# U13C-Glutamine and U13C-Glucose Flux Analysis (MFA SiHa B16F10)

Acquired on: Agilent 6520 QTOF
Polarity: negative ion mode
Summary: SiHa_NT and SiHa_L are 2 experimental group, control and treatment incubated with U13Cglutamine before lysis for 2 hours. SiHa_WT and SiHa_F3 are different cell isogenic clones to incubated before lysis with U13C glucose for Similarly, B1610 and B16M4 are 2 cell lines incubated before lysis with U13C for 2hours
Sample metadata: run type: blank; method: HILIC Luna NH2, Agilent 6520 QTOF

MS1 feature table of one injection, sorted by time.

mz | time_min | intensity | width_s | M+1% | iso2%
476.307 | 15.66 | 7.7e2 | 8 | - | -
366.886 | 15.69 | 1.2e3 | 47 | - | -
247.047 | 15.69 | 1.2e3 | 14 | - | -
463.280 | 15.69 | 1.0e3 | 30 | - | -
437.970 | 15.69 | 9.3e2 | 29 | - | -
289.063 | 15.69 | 8.0e2 | 7 | - | -
354.855 | 15.69 | 7.7e2 | 23 | - | -
318.147 | 15.71 | 1.1e3 | 38 | - | -
211.075 | 15.71 | 8.0e2 | 4 | - | -
275.106 | 15.72 | 1.5e3 | 100 | - | -
448.266 | 15.72 | 1.1e3 | 26 | - | -
439.113 | 15.72 | 1.0e3 | 75 | - | -
259.921 | 15.72 | 8.6e2 | 48 | - | -
277.123 | 15.72 | 8.0e2 | 31 | - | -
325.166 | 15.74 | 1.1e3 | 11 | - | -
435.275 | 15.74 | 1.0e3 | 65 | - | -
273.010 | 15.74 | 7.9e2 | 48 | - | -
138.939 | 15.74 | 7.9e2 | 19 | - | -
457.293 | 15.74 | 7.4e2 | 8 | - | -
271.102 | 15.76 | 1.4e3 | 28 | - | -
285.091 | 15.76 | 1.3e3 | 11 | - | -
371.870 | 15.76 | 9.1e2 | 30 | - | -
415.871 | 15.76 | 8.1e2 | 26 | - | -
152.931 | 15.77 | 1.2e3 | 85 | - | -
247.052 | 15.77 | 9.6e2 | 9 | - | -
120.036 | 15.77 | 8.0e2 | 7 | - | -
405.158 | 15.79 | 1.5e3 | 36 | 34 | -
312.902 | 15.79 | 1.1e3 | 22 | - | -
266.152 | 15.79 | 1.1e3 | 21 | - | -
406.248 | 15.79 | 9.0e2 | 31 | - | -
450.290 | 15.79 | 8.7e2 | 4 | - | -
519.330 | 15.81 | 7.9e2 | 54 | - | -
493.307 | 15.81 | 7.7e2 | 17 | - | -
533.815 | 15.81 | 7.4e2 | 21 | - | -
217.102 | 15.82 | 9.8e2 | 43 | - | -
235.109 | 15.82 | 8.0e2 | 27 | - | -
490.800 | 15.82 | 7.5e2 | 32 | - | -
265.004 | 15.84 | 1.3e3 | 13 | - | -
259.924 | 15.84 | 7.6e2 | 7 | - | -
253.021 | 15.86 | 9.4e2 | 25 | - | -
186.973 | 15.87 | 1.0e3 | 20 | - | -
143.108 | 15.87 | 9.2e2 | 48 | - | -
437.972 | 15.87 | 8.5e2 | 21 | - | -
418.251 | 15.89 | 8.2e2 | 22 | - | -
209.932 | 15.89 | 8.1e2 | 20 | - | -
137.937 | 15.89 | 7.8e2 | 62 | - | -
312.983 | 15.89 | 7.4e2 | 42 | - | -
187.096 | 15.91 | 1.3e3 | 15 | - | -
138.937 | 15.91 | 8.9e2 | 23 | - | -
318.887 | 15.91 | 8.2e2 | 14 | - | -
391.256 | 15.91 | 8.0e2 | 16 | - | -
273.012 | 15.91 | 7.9e2 | 14 | - | -
193.054 | 15.92 | 1.1e3 | 48 | - | -
208.068 | 15.92 | 1.1e3 | 16 | - | -
311.898 | 15.92 | 9.5e2 | 13 | - | -
235.181 | 15.92 | 9.2e2 | 38 | - | -
465.283 | 15.94 | 7.5e2 | 21 | - | -
406.240 | 15.96 | 8.6e2 | 13 | - | -
477.290 | 15.96 | 8.0e2 | 22 | - | -
533.816 | 15.97 | 8.8e2 | 8 | - | -
227.202 | 15.97 | 8.0e2 | 36 | - | -
533.807 | 15.99 | 8.1e2 | 10 | - | -
173.076 | 16.01 | 1.3e3 | 58 | - | -
552.816 | 16.01 | 1.1e3 | 63 | - | -
161.043 | 16.01 | 8.8e2 | 4 | - | -
353.860 | 16.01 | 8.1e2 | 18 | - | -
473.289 | 16.02 | 1.5e3 | 43 | - | -
455.834 | 16.02 | 8.4e2 | 39 | - | -
196.905 | 16.04 | 1.3e3 | 73 | - | -
259.920 | 16.04 | 8.4e2 | 27 | - | -
289.067 | 16.04 | 7.6e2 | 9 | - | -
461.291 | 16.06 | 1.6e3 | 71 | - | -
134.973 | 16.06 | 1.1e3 | 13 | - | -
236.988 | 16.07 | 1.3e3 | 23 | - | -
233.047 | 16.07 | 1.2e3 | 12 | - | -
491.293 | 16.07 | 8.7e2 | 17 | - | -
489.294 | 16.07 | 8.4e2 | 9 | - | -
115.004 | 16.09 | 1.2e3 | 14 | - | -
474.293 | 16.09 | 8.2e2 | 14 | - | -
457.290 | 16.09 | 7.9e2 | 26 | - | -
334.147 | 16.09 | 7.5e2 | 19 | - | -
459.302 | 16.11 | 1.4e3 | 7 | - | -
463.274 | 16.11 | 1.1e3 | 12 | - | -
138.940 | 16.11 | 8.9e2 | 10 | - | -
347.208 | 16.11 | 8.9e2 | 47 | - | -
147.028 | 16.11 | 8.0e2 | 29 | - | -
314.965 | 16.11 | 7.6e2 | 22 | - | -
607.379 | 16.12 | 1.1e3 | 54 | - | -
137.027 | 16.14 | 1.2e3 | 18 | - | -
533.812 | 16.14 | 9.1e2 | 19 | - | -
132.936 | 16.14 | 8.7e2 | 67 | - | -
418.245 | 16.14 | 8.1e2 | 14 | - | -
265.008 | 16.16 | 1.2e3 | 8 | - | -
214.914 | 16.17 | 1.5e3 | 57 | - | -
208.071 | 16.17 | 1.0e3 | 28 | - | -
493.315 | 16.17 | 8.9e2 | 49 | - | -
463.282 | 16.17 | 8.4e2 | 12 | - | -
247.045 | 16.19 | 1.0e3 | 8 | - | -
363.201 | 16.19 | 9.0e2 | 14 | - | -
457.295 | 16.19 | 8.6e2 | 19 | - | -
176.980 | 16.19 | 7.8e2 | 13 | - | -
274.880 | 16.21 | 1.7e3 | 94 | - | -
417.271 | 16.21 | 9.5e2 | 35 | - | -
491.306 | 16.21 | 8.8e2 | 7 | 48 | -
347.210 | 16.22 | 8.5e2 | 40 | - | -
233.047 | 16.24 | 1.2e3 | 14 | - | -
304.170 | 16.24 | 1.0e3 | 27 | - | -
134.970 | 16.24 | 9.3e2 | 46 | - | -
196.907 | 16.26 | 1.0e3 | 6 | - | -
257.924 | 16.26 | 9.5e2 | 34 | - | -
463.273 | 16.26 | 8.7e2 | 12 | - | -
138.973 | 16.27 | 1.2e3 | 15 | - | -
458.831 | 16.27 | 8.8e2 | 36 | - | -
444.954 | 16.27 | 8.4e2 | 10 | - | -
416.870 | 16.27 | 8.4e2 | 12 | - | -
413.824 | 16.27 | 8.2e2 | 15 | - | -
138.936 | 16.27 | 8.2e2 | 9 | - | -
535.808 | 16.29 | 1.6e3 | 55 | - | -
438.965 | 16.29 | 8.1e2 | 25 | - | -
517.091 | 16.29 | 7.7e2 | 46 | - | -
425.078 | 16.31 | 8.3e2 | 9 | - | -
517.856 | 16.31 | 7.4e2 | 9 | - | -
186.974 | 16.32 | 1.2e3 | 21 | - | -
171.067 | 16.32 | 1.2e3 | 17 | - | -
435.283 | 16.32 | 1.0e3 | 23 | - | -
465.286 | 16.32 | 7.5e2 | 14 | - | -
404.232 | 16.34 | 1.1e3 | 96 | - | -
252.916 | 16.34 | 1.0e3 | 5 | - | -
552.821 | 16.34 | 9.5e2 | 17 | - | -
261.128 | 16.34 | 7.8e2 | 8 | - | -
490.799 | 16.34 | 7.8e2 | 8 | - | -
266.150 | 16.37 | 1.3e3 | 74 | - | -
265.007 | 16.37 | 1.2e3 | 5 | - | -
312.899 | 16.39 | 1.0e3 | 13 | - | -
252.914 | 16.41 | 1.7e3 | 11 | - | -
404.237 | 16.41 | 9.6e2 | 7 | - | -
643.356 | 16.41 | 8.8e2 | 21 | - | -
157.123 | 16.42 | 1.3e3 | 94 | - | -
270.935 | 16.42 | 1.1e3 | 13 | - | -
208.069 | 16.42 | 1.0e3 | 24 | - | -
354.059 | 16.42 | 7.4e2 | 18 | - | -
426.886 | 16.44 | 1.5e3 | 13 | 24 | -
289.950 | 16.44 | 1.5e3 | 17 | - | -
426.880 | 16.46 | 1.6e3 | 10 | 23 | -
405.158 | 16.46 | 1.3e3 | 35 | - | -
330.897 | 16.46 | 1.0e3 | 14 | - | -
273.884 | 16.46 | 7.7e2 | 11 | - | -
318.889 | 16.47 | 1.0e3 | 31 | - | -
406.245 | 16.47 | 9.9e2 | 49 | - | -
365.929 | 16.49 | 1.4e3 | 14 | - | -
96.961 | 16.49 | 1.4e3 | 14 | - | -
193.058 | 16.49 | 9.5e2 | 12 | - | -
489.294 | 16.49 | 8.9e2 | 17 | - | -
186.970 | 16.51 | 1.2e3 | 6 | - | -
176.978 | 16.51 | 9.6e2 | 17 | - | -
476.302 | 16.51 | 8.9e2 | 8 | - | -
118.944 | 16.51 | 8.5e2 | 17 | - | -
193.055 | 16.51 | 8.4e2 | 19 | - | -
522.886 | 16.51 | 7.8e2 | 17 | - | -
363.206 | 16.51 | 7.6e2 | 18 | - | -
430.252 | 16.51 | 7.5e2 | 4 | - | -
195.911 | 16.52 | 1.2e3 | 8 | - | -
581.366 | 16.54 | 1.1e3 | 63 | - | -
290.946 | 16.54 | 1.0e3 | 19 | - | -
138.939 | 16.54 | 8.8e2 | 26 | - | -
418.907 | 16.56 | 1.5e3 | 19 | 33 | -
271.098 | 16.56 | 1.3e3 | 33 | - | -
416.872 | 16.57 | 9.1e2 | 18 | - | -
430.244 | 16.57 | 8.4e2 | 8 | - | -
211.078 | 16.59 | 1.0e3 | 72 | - | -
98.953 | 16.61 | 1.0e3 | 42 | - | -
340.978 | 16.61 | 9.8e2 | 17 | - | -
356.994 | 16.62 | 9.1e2 | 89 | - | -
519.850 | 16.62 | 7.8e2 | 19 | - | -
265.004 | 16.64 | 1.2e3 | 10 | - | -
247.050 | 16.64 | 9.5e2 | 11 | - | -
386.034 | 16.66 | 1.6e3 | 22 | - | -
415.873 | 16.66 | 9.2e2 | 65 | - | -
435.281 | 16.66 | 7.9e2 | 8 | - | -
235.182 | 16.67 | 9.9e2 | 21 | - | -
334.145 | 16.67 | 8.0e2 | 23 | - | -
277.120 | 16.67 | 7.5e2 | 11 | - | -
361.190 | 16.71 | 1.2e3 | 107 | - | -
311.902 | 16.71 | 1.1e3 | 70 | - | -
308.076 | 16.71 | 1.0e3 | 13 | - | -
458.828 | 16.71 | 9.8e2 | 17 | - | -
457.294 | 16.71 | 9.3e2 | 16 | - | -
439.110 | 16.71 | 8.0e2 | 18 | - | -
519.846 | 16.71 | 7.8e2 | 19 | - | -
307.079 | 16.72 | 1.3e3 | 48 | - | -
404.232 | 16.72 | 1.2e3 | 182 | - | -
283.264 | 16.72 | 1.1e3 | 78 | - | -
346.055 | 16.72 | 1.1e3 | 21 | - | -
264.007 | 16.74 | 1.8e3 | 22 | - | -
364.886 | 16.74 | 1.4e3 | 31 | - | -
434.291 | 16.74 | 1.2e3 | 33 | - | -
273.885 | 16.74 | 1.0e3 | 12 | - | -
390.832 | 16.74 | 9.0e2 | 9 | - | -
489.286 | 16.74 | 7.8e2 | 9 | - | -
285.047 | 16.74 | 7.5e2 | 26 | - | -
